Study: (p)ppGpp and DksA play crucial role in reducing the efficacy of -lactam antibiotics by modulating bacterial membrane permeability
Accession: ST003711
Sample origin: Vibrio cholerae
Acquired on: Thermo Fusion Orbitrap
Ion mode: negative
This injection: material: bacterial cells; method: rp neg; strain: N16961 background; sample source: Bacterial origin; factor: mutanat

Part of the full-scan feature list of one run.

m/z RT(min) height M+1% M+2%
325.9872 1.41 9.0e3 - -
335.9427 1.41 8.8e3 - -
369.9219 1.41 8.8e3 - -
448.9278 1.41 8.1e3 - -
236.0052 1.41 8.0e3 - -
223.9022 1.41 6.2e3 - -
163.9287 1.41 5.9e3 - -
242.9212 1.41 4.5e3 - -
132.8677 1.44 3.2e4 - -
117.0192 1.44 3.1e4 - -
232.8587 1.44 1.7e4 - -
242.8876 1.44 1.5e4 - -
118.0508 1.44 1.4e4 - -
185.8656 1.44 9.3e3 - -
173.0204 1.44 6.2e3 - -
218.0671 1.44 6.1e3 - -
269.9066 1.44 4.8e3 - -
420.0100 1.44 3.3e3 - -
134.8647 1.47 2.0e4 - -
150.9827 1.47 1.8e4 - -
261.8512 1.47 1.2e4 - -
191.8550 1.47 1.2e4 - -
261.9422 1.47 6.0e3 - -
283.9134 1.47 4.4e3 - -
104.9282 1.47 3.8e3 - -
352.8538 1.50 3.1e4 - -
216.8771 1.50 2.0e4 - -
156.0301 1.50 1.4e4 - -
307.8562 1.50 1.3e4 - -
155.0349 1.50 7.5e3 - -
194.8557 1.50 6.7e3 - -
159.8938 1.50 4.8e3 - -
197.8521 1.50 4.6e3 - -
350.8584 1.50 4.5e3 - -
115.0147 1.50 3.8e3 - -
260.9165 1.53 1.2e4 - -
356.8308 1.53 9.9e3 - -
211.9145 1.53 6.0e3 - -
439.8887 1.53 5.9e3 - -
189.8614 1.53 5.9e3 - -
147.9628 1.53 5.1e3 - -
281.9051 1.53 4.8e3 - -
330.8994 1.53 4.6e3 - -
247.8849 1.53 4.1e3 - -
106.9435 1.53 4.0e3 - -
102.9566 1.56 4.0e4 - -
357.9243 1.56 2.3e4 - -
167.0210 1.56 2.2e4 - -
245.9470 1.56 1.7e4 - -
309.8565 1.56 1.1e4 - -
209.9190 1.56 1.1e4 - -
317.8306 1.56 1.0e4 - -
195.9679 1.56 9.7e3 - -
102.9486 1.56 8.5e3 - -
297.9794 1.56 7.4e3 - -
243.0624 1.56 6.8e3 - -
262.9119 1.56 6.3e3 - -
342.8250 1.56 5.1e3 - -
165.8439 1.56 5.1e3 - -
218.8778 1.56 4.9e3 - -
213.8831 1.56 4.9e3 - -
379.9063 1.56 4.7e3 - -
348.9767 1.56 4.6e3 - -
410.8127 1.56 4.1e3 - -
421.8836 1.56 3.9e3 - -
250.1329 1.59 2.9e4 13 36
259.0073 1.59 2.6e4 - -
216.8804 1.59 2.5e4 - -
213.0017 1.59 1.8e4 - -
275.9975 1.59 1.7e4 - -
149.0454 1.59 1.7e4 - -
279.9081 1.59 1.6e4 - -
248.9785 1.59 1.0e4 - -
199.9414 1.59 9.5e3 - -
203.1038 1.59 9.1e3 - -
142.9985 1.59 8.6e3 - -
240.9027 1.59 7.8e3 - -
145.9416 1.59 7.8e3 - -
306.9270 1.59 6.2e3 - -
247.8925 1.59 6.2e3 - -
270.9606 1.59 5.4e3 - -
369.8441 1.59 4.9e3 - -
290.9450 1.59 4.8e3 - -
168.8362 1.59 4.7e3 - -
196.9218 1.59 3.8e3 - -
617.2246 1.59 3.1e3 - -
338.8593 1.59 2.9e3 - -
146.9233 1.62 3.8e4 - -
161.0454 1.62 3.5e4 - -
179.9362 1.62 2.4e4 - -
280.9893 1.62 2.3e4 - -
257.0435 1.62 2.3e4 - -
226.9093 1.62 2.2e4 - -
241.8991 1.62 1.6e4 - -
245.1144 1.62 1.5e4 - -
189.9315 1.62 1.2e4 - -
284.0626 1.62 1.1e4 - -
323.9004 1.62 1.0e4 - -
228.9047 1.62 1.0e4 - -
102.9334 1.62 9.2e3 - -
